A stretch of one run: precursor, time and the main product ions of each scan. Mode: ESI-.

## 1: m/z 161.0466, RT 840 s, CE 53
mz,intensity
53.5075,63
55.1557,76
56.4245,69
59.0138,100
61.1098,83
85.6713,78
126.6137,74
139.5032,71
141.2959,84
141.3092,72
148.0976,82

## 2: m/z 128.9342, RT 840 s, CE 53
mz,intensity
53.3367,24
60.0108,22
60.3761,22
73.2378,22
81.2180,23
84.9437,100
85.8305,26
86.4499,23
89.0488,29

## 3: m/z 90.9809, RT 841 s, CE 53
mz,intensity
50.7254,97
53.9630,81
54.7118,89
61.7704,80
76.8318,86
78.5925,100

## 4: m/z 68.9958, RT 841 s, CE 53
mz,intensity
66.9246,100

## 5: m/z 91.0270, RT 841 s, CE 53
mz,intensity
73.0014,85
85.0299,100
85.0829,93
88.8722,92

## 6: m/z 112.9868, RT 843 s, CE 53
mz,intensity
68.9958,100
112.9871,4

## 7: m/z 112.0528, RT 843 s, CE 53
mz,intensity
53.9923,3
76.0093,4
91.9907,7
112.0532,100

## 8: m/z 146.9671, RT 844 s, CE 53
mz,intensity
61.9884,100

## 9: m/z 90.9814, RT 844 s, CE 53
mz,intensity
53.0666,73
55.6398,85
78.2357,87
85.5120,85
85.8447,100

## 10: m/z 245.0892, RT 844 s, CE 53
mz,intensity
51.6615,71
57.2983,66
58.7854,67
65.6032,66
66.2981,78
67.4862,84
96.4396,71
125.8075,100
135.7285,91
142.9270,85
196.5556,77
245.0920,92

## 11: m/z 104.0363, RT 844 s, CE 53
mz,intensity
70.0589,35
72.0094,54
74.0250,100
89.8658,49
91.9896,43
104.0366,82

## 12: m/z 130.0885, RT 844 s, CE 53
mz,intensity
61.9884,100
91.9880,22
91.9930,38
119.8574,17

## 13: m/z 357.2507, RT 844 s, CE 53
mz,intensity
61.9047,60
91.9922,100
172.8751,52
198.9000,57
234.8480,63
263.1222,58

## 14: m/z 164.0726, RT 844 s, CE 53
mz,intensity
50.4729,50
70.3222,56
91.9905,100
112.0905,68
127.1656,67

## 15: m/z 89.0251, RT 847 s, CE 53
mz,intensity
53.0826,2
56.1510,2
57.4483,2
59.2549,2
61.4770,2
66.2245,2
71.0140,4
71.5029,2
89.0251,100

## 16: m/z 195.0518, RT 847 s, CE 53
mz,intensity
58.5093,27
75.0090,100
176.2866,29
195.0516,38

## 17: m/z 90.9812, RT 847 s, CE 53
mz,intensity
63.2896,100
65.1375,88
71.4620,90

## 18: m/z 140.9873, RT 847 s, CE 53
mz,intensity
64.4153,79
71.2994,94
82.3279,100
85.9759,85
98.1233,94
99.4825,95

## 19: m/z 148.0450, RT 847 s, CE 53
mz,intensity
61.8930,63
70.9522,60
91.9917,100
130.9204,82

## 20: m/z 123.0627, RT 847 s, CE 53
mz,intensity
52.6879,88
66.4707,95
89.7914,100
96.7185,92
117.0819,99

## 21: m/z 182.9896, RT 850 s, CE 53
mz,intensity
68.9958,100
112.9872,25

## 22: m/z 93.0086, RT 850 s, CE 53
mz,intensity
54.1031,67
86.7270,77
91.0999,83
93.0100,100

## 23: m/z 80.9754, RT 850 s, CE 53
mz,intensity
55.3228,79
71.9260,100
78.0306,88

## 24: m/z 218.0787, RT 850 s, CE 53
mz,intensity
73.0410,100
86.9081,27
96.0099,38
166.0627,25
218.0790,29

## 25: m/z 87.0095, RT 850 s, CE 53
mz,intensity
51.8369,100
51.9453,77
75.1068,86
80.5420,89
87.0096,100

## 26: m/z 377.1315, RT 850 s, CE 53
mz,intensity
50.0120,69
58.0571,78
68.9651,80
91.9917,100
148.0215,74
357.4323,97

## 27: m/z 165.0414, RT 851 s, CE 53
mz,intensity
90.9581,46
91.9880,100
91.9939,95
165.0421,79

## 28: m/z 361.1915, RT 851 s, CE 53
mz,intensity
62.0500,30
91.9896,100
91.9949,38
111.9634,30
119.9483,42

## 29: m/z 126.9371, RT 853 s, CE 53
mz,intensity
58.1076,15
63.9419,13
67.3595,16
68.2264,14
82.9464,100
106.0714,15

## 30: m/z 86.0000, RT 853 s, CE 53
mz,intensity
57.9200,29
75.3998,32
76.0390,36
83.8591,31
86.0002,100

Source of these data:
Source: Mus musculus
Instrument: Thermo Q Exactive Orbitrap
Preparation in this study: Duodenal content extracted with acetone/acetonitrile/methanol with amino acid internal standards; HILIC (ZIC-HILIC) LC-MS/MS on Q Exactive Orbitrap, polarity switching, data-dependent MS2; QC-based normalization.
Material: duodenum intestinal content
Sample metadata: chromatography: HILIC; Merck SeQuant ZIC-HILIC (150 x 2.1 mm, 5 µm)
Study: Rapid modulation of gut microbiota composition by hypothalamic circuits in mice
